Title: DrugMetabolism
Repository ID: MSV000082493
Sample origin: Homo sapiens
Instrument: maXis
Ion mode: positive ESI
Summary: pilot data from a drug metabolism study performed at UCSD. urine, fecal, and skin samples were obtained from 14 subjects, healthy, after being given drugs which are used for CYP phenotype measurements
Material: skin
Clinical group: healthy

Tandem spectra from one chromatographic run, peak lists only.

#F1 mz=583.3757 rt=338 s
89.055/117|117.089/77|133.086/169|171.139/68
177.111/90|221.139/83|311.296/1005|312.300/181
361.183/80|572.373/69|580.897/169|581.334/78
581.411/173|583.375/10000

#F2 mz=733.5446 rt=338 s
99.075/70|159.134/75|175.131/126|177.112/105
233.176/73|395.758/62|604.210/65|651.573/65
686.522/67|713.545/68|730.516/131|731.248/121
731.501/389|733.544/10000

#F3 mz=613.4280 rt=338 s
89.056/281|117.086/319|133.088/229|175.133/454
200.120/218|227.124/225|311.291/446|355.069/356
372.097/206|425.338/233|583.369/285|597.505/255
611.432/518|613.429/10000

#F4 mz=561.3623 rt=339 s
89.054/81|133.085/169|177.109/121|221.135/139
283.180/96|311.296/809|312.300/275|546.376/72
550.866/97|558.393/124|558.876/75|559.371/146
559.404/200|561.361/10000

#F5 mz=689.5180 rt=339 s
101.091/69|159.132/113|175.130/99|217.178/91
233.178/52|605.263/57|684.224/66|686.105/58
686.443/92|686.505/81|686.814/74|687.369/57
687.468/578|689.516/10000

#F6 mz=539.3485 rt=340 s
133.082/515|282.273/223|311.252/212|311.292/842
312.292/205|317.159/201|423.373/316|424.369/155
497.289/155|536.379/227|536.612/417|537.371/428
537.413/209|539.348/10000

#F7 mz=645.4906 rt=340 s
87.039/132|101.092/104|108.082/385|115.073/166
117.088/427|137.106/139|159.137/107|175.132/489
233.170/229|349.261/169|425.309/164|642.460/156
643.441/613|645.491/10000

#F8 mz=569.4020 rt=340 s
133.089/89|244.217/61|250.874/60|271.121/63
309.285/60|525.301/60|539.340/140|551.407/68
566.441/61|567.280/95|567.331/118|567.411/218
567.890/61|569.403/10000

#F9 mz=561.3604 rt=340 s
117.088/590|133.082/735|151.146/363|167.098/435
177.112/526|283.175/708|309.276/2939|311.297/671
337.105/372|341.219/645|558.444/645|559.337/435
559.406/1116|561.362/10000

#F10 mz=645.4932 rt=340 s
99.075/157|108.082/384|117.088/495|137.103/369
157.119/180|166.125/242|175.132/656|195.151/167
204.153/278|233.175/444|262.200/200|291.218/238
643.476/587|645.491/10000

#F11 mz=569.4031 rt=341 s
85.098/108|89.055/177|133.080/150|231.220/106
236.996/96|255.230/91|327.203/101|549.792/86
551.456/311|566.843/99|566.889/99|567.272/104
567.371/293|569.403/10000

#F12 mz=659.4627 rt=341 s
99.077/3010|101.089/2983|117.088/6934|186.122/10000
215.143/6641|244.164/4812|273.185/3359|383.206/3765
389.250/5269|447.286/3279|505.331/2930|563.373/3306
657.494/5996|659.460/4490

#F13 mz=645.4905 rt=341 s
87.040/189|115.071/277|117.088/1070|133.081/189
137.104/412|166.126/401|171.134/217|175.130/856
176.134/234|233.174/503|291.212/294|642.431/192
643.469/686|645.492/10000

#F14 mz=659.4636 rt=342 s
115.072/2888|117.088/5869|133.083/2573|157.102/4741
175.131/10000|186.122/8330|215.144/5938|233.176/4875
244.165/4062|389.251/3364|447.289/2800|505.341/3455
657.486/6953|659.473/3972

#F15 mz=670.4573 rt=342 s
101.092/780|117.087/1055|133.082/752|159.138/685
175.134/528|233.171/432|507.422/909|667.094/454
667.448/533|667.508/1161|667.785/657|668.113/718
668.469/645|670.452/10000

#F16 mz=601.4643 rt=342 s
89.055/109|133.081/96|171.137/380|233.167/70
306.193/75|365.135/117|425.376/77|503.312/73
530.339/85|598.042/98|598.391/75|598.435/149
599.445/395|601.466/10000

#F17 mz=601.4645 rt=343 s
89.056/91|117.087/82|133.086/207|171.136/381
251.153/168|281.114/82|287.205/82|577.361/89
582.487/89|597.887/109|598.406/182|598.438/150
599.445/977|601.464/10000

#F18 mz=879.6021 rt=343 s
159.135/873|175.134/445|265.196/332|423.309/364
483.345/552|875.219/450|875.556/696|875.645/343
875.897/916|876.219/391|876.544/439|876.615/482
877.589/696|879.599/10000

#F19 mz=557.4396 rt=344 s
89.055/140|133.080/79|159.128/87|171.135/300
175.149/73|273.175/71|363.181/79|411.365/87
481.252/71|554.404/77|555.312/87|555.357/77
555.422/1317|557.440/10000

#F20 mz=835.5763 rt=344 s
177.110/264|227.200/381|397.328/1902|398.325/264
797.745/290|831.536/417|831.567/458|831.610/402
831.871/305|832.573/478|833.017/295|833.538/519
833.584/641|835.577/10000

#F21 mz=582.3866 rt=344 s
89.054/219|133.088/205|157.122/267|171.137/1481
219.157/195|411.368/195|425.344/200|519.310/238
579.375/291|579.424/333|579.481/219|579.901/238
580.473/195|582.385/10000

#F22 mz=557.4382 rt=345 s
89.057/114|133.083/87|171.141/317|177.109/124
334.256/81|423.365/166|554.358/101|555.374/122
555.424/2404|555.497/116|555.861/93|557.439/10000

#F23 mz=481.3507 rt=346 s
478.363/71|479.253/67|479.360/177|481.351/10000

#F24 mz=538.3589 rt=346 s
81.027/199|89.055/307|103.073/392|159.133/302
161.112/210|171.138/1422|217.178/336|271.268/284
285.277/330|519.556/210|535.368/500|536.461/222
536.613/967|538.359/10000

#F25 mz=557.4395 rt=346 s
87.039/134|171.137/590|206.780/130|217.179/168
266.173/126|287.239/161|423.356/199|424.357/130
456.385/130|525.412/130|549.385/138|555.367/218
555.420/1792|557.439/10000

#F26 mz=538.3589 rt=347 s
85.098/162|109.097/189|117.080/157|133.081/234
161.120/229|171.135/598|175.130/207|178.130/162
275.211/171|535.371/436|536.358/252|536.402/238
536.610/679|538.360/10000

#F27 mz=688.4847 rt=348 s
81.026/2930|117.088/10000|133.084/3600|159.133/2639
175.135/4069|186.123/5479|215.144/3131|244.164/5637
273.185/2864|447.292/3937|621.413/2773|685.453/2818
686.451/7381|686.950/3489

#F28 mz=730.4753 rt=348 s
89.055/916|101.091/836|117.088/980|133.082/1095
159.135/1994|175.131/1032|177.110/1152|207.149/524
233.172/703|309.279/553|727.450/617|727.996/738
728.480/536|730.475/10000

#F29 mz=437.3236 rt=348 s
121.096/77|123.078/59|135.079/92|175.145/101
177.166/68|187.147/59|191.070/66|200.995/59
207.176/66|287.234/111|399.352/74|421.343/66
423.366/178|437.324/10000

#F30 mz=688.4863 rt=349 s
101.092/653|117.088/1836|159.136/634|175.133/1536
177.111/495|186.122/880|215.146/860|244.165/1051
273.189/1451|389.248/630|447.295/569|505.336/588
686.451/10000|686.953/6724

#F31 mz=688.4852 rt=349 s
81.027/790|101.092/660|117.087/2098|133.082/672
159.136/985|175.132/1278|186.122/1390|215.145/1608
217.179/847|233.173/956|244.165/1670|273.186/1014
686.450/10000|686.952/7690

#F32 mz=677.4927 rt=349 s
108.081/9102|115.072/2720|117.088/10000|137.105/4426
157.120/2798|159.136/1888|166.126/3799|175.132/8076
204.155/5015|217.179/1741|233.174/4834|291.219/1764
337.102/3652|365.137/5869

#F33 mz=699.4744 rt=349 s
117.087/720|133.081/619|157.122/264|159.137/1071
160.142/344|175.134/763|177.113/449|217.182/561
221.135/492|232.128/282|697.487/586|697.704/394
697.966/347|699.475/10000

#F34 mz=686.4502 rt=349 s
81.025/1854|115.071/859|117.088/2369|133.085/989
157.116/788|175.132/1588|186.125/1890|215.143/1588
233.173/942|244.167/1138|273.182/865|505.333/865
563.372/1161|686.450/10000

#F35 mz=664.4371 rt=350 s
81.027/331|101.090/461|117.088/978|133.081/367
171.137/493|175.132/682|210.116/430|233.177/347
365.138/367|661.365/485|661.499/612|661.953/572
662.446/986|664.438/10000

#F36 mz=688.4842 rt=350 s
101.092/3415|115.071/3768|117.088/6488|157.100/3335
159.136/3140|175.131/3061|186.123/5828|215.148/4814
217.177/2481|233.173/2845|244.167/3994|389.255/2777
686.453/10000|686.950/7376

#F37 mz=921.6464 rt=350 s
89.055/123|101.091/260|133.081/164|159.133/147
309.278/149|834.525/123|835.034/125|917.607/139
917.650/152|918.649/116|919.604/796|919.688/159
920.112/974|921.648/10000

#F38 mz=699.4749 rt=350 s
87.076/382|89.055/502|101.090/400|117.089/560
124.080/360|133.082/964|159.136/1600|175.133/587
217.179/524|309.284/565|697.447/582|697.505/369
697.698/600|699.476/10000

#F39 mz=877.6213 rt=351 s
117.089/162|159.136/282|175.132/135|233.174/107
309.281/97|421.238/96|441.380/140|834.022/90
834.234/99|873.661/164|874.682/113|875.590/287
876.092/162|877.622/10000

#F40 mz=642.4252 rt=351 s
99.076/653|101.092/427|117.089/1021|133.086/435
157.118/368|159.138/352|171.132/402|175.133/553
177.109/410|217.183/385|233.174/469|639.941/352
640.440/452|642.423/10000

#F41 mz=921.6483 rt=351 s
159.136/350|175.131/136|207.147/239|217.182/232
265.185/109|275.213/114|835.038/112|917.638/261
917.699/141|918.633/118|919.102/116|919.610/1062
920.105/1136|921.649/10000

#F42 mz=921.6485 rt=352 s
159.134/285|177.106/166|309.279/185|440.360/234
481.378/166|485.258/768|486.245/220|864.894/205
865.558/181|917.661/212|918.635/242|919.615/554
920.114/908|921.647/10000

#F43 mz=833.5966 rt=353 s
159.134/213|175.130/190|177.111/97|178.124/88
217.180/83|790.496/86|829.575/88|829.643/94
830.541/136|831.550/271|831.621/88|832.037/148
832.078/93|833.595/10000

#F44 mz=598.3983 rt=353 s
113.058/288|141.127/336|171.139/324|177.113/457
221.132/691|232.133/264|423.353/354|452.394/210
461.267/270|513.373/222|587.406/228|595.913/396
596.398/342|598.400/10000

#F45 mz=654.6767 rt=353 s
81.027/3810|99.077/3076|101.091/3320|108.083/3625
117.088/10000|133.084/4296|159.136/5459|166.125/5823
175.131/4582|195.145/3705|215.148/5274|233.174/6050
337.105/7452|563.375/3076

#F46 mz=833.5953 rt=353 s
101.094/69|117.091/185|159.135/238|217.173/169
233.175/86|310.284/89|790.235/83|829.665/73
830.865/112|831.558/635|831.629/80|831.869/72
832.057/280|833.595/10000

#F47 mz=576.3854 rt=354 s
117.084/441|133.082/388|159.135/342|245.221/312
255.148/464|261.115/418|277.222/600|300.275/327
565.393/296|573.373/372|573.423/600|573.913/349
574.382/1125|576.389/10000

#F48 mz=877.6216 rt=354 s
101.092/188|117.087/157|159.137/289|175.132/213
217.178/247|236.171/191|309.278/504|439.358/169
873.612/213|873.663/213|874.632/181|875.585/1250
876.082/1189|877.620/10000

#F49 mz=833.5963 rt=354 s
101.093/280|117.087/318|157.121/125|159.134/450
175.130/220|207.146/229|217.180/455|233.174/142
236.167/187|265.191/148|830.578/118|831.557/874
832.052/650|833.595/10000

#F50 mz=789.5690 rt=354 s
117.088/91|159.138/133|217.179/146|243.151/110
276.160/91|445.235/82|768.591/86|785.615/192
786.168/105|786.510/87|787.189/102|787.533/194
788.018/134|789.571/10000

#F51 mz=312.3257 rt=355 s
97.096/315|133.097/371|141.091/382|149.054/1046
152.947/293|202.086/315|239.172/281|269.193/281
272.159/338|275.288/281|277.123/293|285.036/270
293.210/529|312.328/10000

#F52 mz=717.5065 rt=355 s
117.087/9907|133.082/4045|157.101/5537|157.119/4280
159.138/5439|175.131/6440|186.122/7559|215.146/7207
244.166/10000|389.255/4487|447.297/4348|713.795/5000
714.123/4861|715.512/6421

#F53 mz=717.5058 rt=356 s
117.087/9777|157.102/3901|159.135/3251|175.132/6984
186.123/10000|215.144/9705|233.174/4308|244.164/7429
273.186/7465|302.206/3296|447.293/4711|505.334/3733
563.379/3390|715.531/4852

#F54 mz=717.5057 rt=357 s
81.025/2964|101.093/3391|117.088/5396|157.102/3540
159.136/3577|175.132/5283|185.116/3022|186.123/10000
215.145/7764|233.174/3298|244.164/3438|273.189/3911
447.297/3645|713.699/2781

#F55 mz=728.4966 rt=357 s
101.092/561|117.087/801|159.136/758|177.111/340
217.176/635|233.174/543|724.440/293|724.703/1396
724.960/1041|725.469/303|725.554/335|726.021/388
726.513/421|728.496/10000

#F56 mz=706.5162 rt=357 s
101.091/3057|108.083/5913|117.088/10000|137.108/3748
159.136/2556|175.131/8496|195.147/2720|204.153/2883
233.175/7656|262.195/2644|291.214/2192|365.137/2068
703.529/4285|704.528/3096

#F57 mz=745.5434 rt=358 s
89.055/175|117.086/289|159.135/342|171.136/116
175.131/202|177.113/139|215.144/126|217.179/308
233.178/184|236.167/116|743.502/251|743.553/175
743.997/162|745.544/10000

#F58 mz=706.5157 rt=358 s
108.083/6104|117.087/4272|137.105/5400|159.134/3269
175.132/10000|204.152/6040|233.175/6318|262.195/3088
365.133/2725|702.523/3135|702.700/2566|702.955/3135
703.525/9346|704.529/3875

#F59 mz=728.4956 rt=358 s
101.092/358|117.088/286|133.085/334|159.134/521
175.135/379|207.145/289|217.184/509|724.463/737
724.703/1102|724.955/731|725.207/382|725.497/406
725.544/289|728.496/10000

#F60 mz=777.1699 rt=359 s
87.076/680|101.092/800|117.087/1829|159.138/2383
207.147/854|217.178/1890|233.171/884|236.169/740
309.281/2954|773.553/794|774.561/602|775.191/638
775.539/3623|777.168/10000

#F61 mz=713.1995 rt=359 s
81.029/1164|101.092/1190|117.088/2276|133.084/1120
159.137/2857|177.114/1782|186.123/1164|207.145/2576
215.143/1535|217.180/1791|233.176/1667|710.243/1367
710.445/1385|713.200/10000

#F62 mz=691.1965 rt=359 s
81.026/3534|89.055/3980|101.093/4203|103.072/2707
117.087/9397|133.083/6081|159.134/10000|175.132/6559
178.123/3886|207.149/3217|217.177/6020|233.176/3089
291.211/3152|688.501/3502

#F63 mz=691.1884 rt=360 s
81.026/1082|89.055/992|101.092/1794|108.081/608
115.073/712|117.088/2605|133.080/1104|159.137/2472
175.130/1110|178.130/1166|215.145/622|217.179/887
233.174/692|691.185/10000

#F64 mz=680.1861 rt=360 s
101.091/3371|117.087/2568|133.083/3193|159.138/2854
171.137/5613|175.132/3451|186.120/1943|217.178/2691
236.172/1998|337.103/1793|365.136/4578|677.463/1468
678.452/1712|680.182/10000

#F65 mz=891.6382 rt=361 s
101.092/393|117.087/387|159.136/854|160.140/240
175.128/212|177.117/267|178.122/329|207.149/381
217.179/814|233.178/190|887.568/197|888.548/187
889.613/224|891.635/10000

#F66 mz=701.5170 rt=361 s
87.041/401|89.056/280|117.084/345|159.135/482
167.136/215|175.133/426|177.110/327|200.121/221
217.176/274|229.145/283|291.215/264|699.479/637
699.977/535|701.515/10000

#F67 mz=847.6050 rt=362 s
99.078/262|117.089/320|133.083/497|159.138/1262
160.144/252|178.125/258|207.147/558|217.180/490
233.176/324|236.167/521|804.749/407|805.775/245
845.620/327|847.611/10000

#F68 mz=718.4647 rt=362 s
89.053/655|101.092/1290|117.087/2170|133.085/860
159.136/2854|166.086/694|207.148/1212|217.178/1476
233.176/674|236.168/714|715.509/1368|716.493/1956
716.815/1095|718.463/10000

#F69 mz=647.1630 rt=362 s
89.055/1193|99.077/1066|101.093/1268|108.081/1022
115.074/1082|117.088/4810|159.137/2021|175.130/3103
177.113/1394|207.148/1588|233.170/1588|337.108/2006
645.492/10000|647.160/3416

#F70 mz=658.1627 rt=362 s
81.025/2006|89.056/1504|101.090/2764|103.072/1324
117.088/3573|159.136/3958|175.133/3267|177.112/1273
186.121/1221|217.180/1710|233.176/1594|438.293/1363
467.314/1877|658.165/10000

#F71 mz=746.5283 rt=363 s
101.092/3402|117.088/10000|157.115/2678|159.136/4569
175.132/5183|186.124/4790|215.144/4016|217.179/2079
233.176/4396|244.165/4552|273.187/4583|302.208/2568
447.295/2726|679.456/2425

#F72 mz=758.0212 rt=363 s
89.055/795|101.091/1156|103.071/633|117.086/1782
133.086/677|159.137/2549|175.132/1200|204.150/648
207.144/795|217.179/840|703.465/729|755.546/1134
756.510/2180|758.017/10000

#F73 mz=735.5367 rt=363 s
87.038/2124|99.077/2859|108.083/2893|117.088/5869
137.105/4717|159.135/2207|166.124/2810|175.130/4683
204.154/4866|233.173/7510|291.218/2742|732.807/6938
733.140/10000|733.478/7310

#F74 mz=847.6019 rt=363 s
101.090/272|117.087/331|159.136/1307|175.133/373
177.110/341|178.123/237|207.148/259|217.184/556
236.168/309|275.223/281|844.196/287|844.554/322
845.056/265|847.611/10000

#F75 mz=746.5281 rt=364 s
101.093/7362|117.088/9653|133.084/3768|159.137/5113
175.130/6000|186.123/10000|215.144/9211|217.179/4462
233.176/5728|244.165/9624|273.187/7817|302.209/3815
447.292/4448|505.337/3671

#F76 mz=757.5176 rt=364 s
89.056/402|117.086/987|133.083/763|159.135/1025
175.095/287|175.130/435|177.109/427|217.179/741
309.278/503|703.455/427|755.032/301|755.545/293
755.606/418|757.519/10000

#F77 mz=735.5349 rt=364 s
101.092/5508|108.083/4490|115.072/3582|117.088/9312
137.103/4155|159.137/4897|166.127/7271|175.131/10000
204.154/5400|233.176/9111|262.195/3396|291.216/3599
732.807/4675|733.475/3896

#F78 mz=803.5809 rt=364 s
89.055/295|101.091/234|117.086/584|133.082/562
159.136/631|175.131/334|207.147/240|217.179/670
233.175/314|236.168/240|760.731/323|760.979/345
799.538/394|803.583/10000

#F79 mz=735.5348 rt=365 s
99.077/3259|101.093/2213|108.082/3743|117.087/5361
133.081/2244|137.104/5093|159.137/3188|166.126/2052
175.130/10000|204.154/3140|217.179/2686|233.175/8682
262.193/2173|291.214/2424

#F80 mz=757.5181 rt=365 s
81.026/370|101.092/334|117.086/426|133.082/492
159.136/720|175.133/347|186.121/264|207.147/424
210.114/321|217.183/319|754.518/349|755.026/728
755.536/381|757.518/10000

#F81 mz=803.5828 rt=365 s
101.091/286|117.088/494|159.136/614|175.131/488
178.121/403|207.146/738|217.179/515|221.136/268
236.167/395|275.221/232|760.738/452|760.976/515
772.254/238|803.584/10000

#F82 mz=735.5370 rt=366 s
101.092/2539|108.083/4307|117.088/8516|133.083/2480
137.104/3564|159.136/4397|166.126/3604|175.132/10000
204.152/2219|217.179/2732|233.174/7910|262.195/2610
291.218/3252|735.527/1827

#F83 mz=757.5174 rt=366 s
101.091/229|117.089/593|133.082/425|159.135/884
160.139/229|175.134/434|217.177/544|233.174/485
754.511/216|754.601/207|755.032/399|755.539/333
755.601/423|757.517/10000

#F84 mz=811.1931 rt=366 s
101.091/792|117.087/1489|133.083/494|159.137/2625
160.141/551|175.130/539|177.111/494|207.146/1527
217.178/1451|771.986/463|808.576/1115|809.201/729
809.552/1660|811.191/10000

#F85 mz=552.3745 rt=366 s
89.032/219|89.054/295|99.113/201|133.086/479
141.163/195|171.137/1039|277.215/224|429.378/236
471.363/561|472.361/449|534.493/213|549.440/331
550.622/739|552.374/10000

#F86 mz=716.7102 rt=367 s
81.026/2357|89.055/2263|101.094/3164|117.088/6471
133.084/2104|159.136/8056|175.131/2753|177.110/2230
207.146/1977|217.180/4431|534.492/1931|713.474/3608
713.986/2199|716.703/10000

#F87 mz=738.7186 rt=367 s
99.076/3916|101.093/2603|108.081/6431|115.072/2700
117.088/7734|137.104/4424|157.121/3123|159.136/3320
166.125/2949|175.132/7632|204.153/2454|233.175/8003
262.198/3037|738.714/10000

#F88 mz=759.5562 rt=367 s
101.093/597|117.087/676|159.135/1151|175.132/869
207.148/415|217.180/454|236.169/402|265.188/316
756.513/1661|756.602/457|757.014/1393|757.516/10000
758.018/8188|759.557/8428

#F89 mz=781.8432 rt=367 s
101.092/1309|117.089/1270|133.080/729|159.136/2859
171.134/1530|175.133/879|177.113/651|217.178/2742
233.176/957|236.168/931|778.495/657|779.979/605
780.184/2357|781.837/10000

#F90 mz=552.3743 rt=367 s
133.082/272|171.137/1173|177.112/312|199.167/423
262.246/332|277.220/337|279.222/252|280.263/363
282.274/297|314.267/247|471.368/1616|550.401/373
550.630/609|552.375/10000

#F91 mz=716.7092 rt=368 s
89.057/1515|101.092/2225|117.086/1304|133.082/1382
159.135/3474|166.085/789|175.130/2170|204.154/734
217.180/1671|233.177/1460|236.167/929|262.254/1022
713.471/1281|716.699/10000
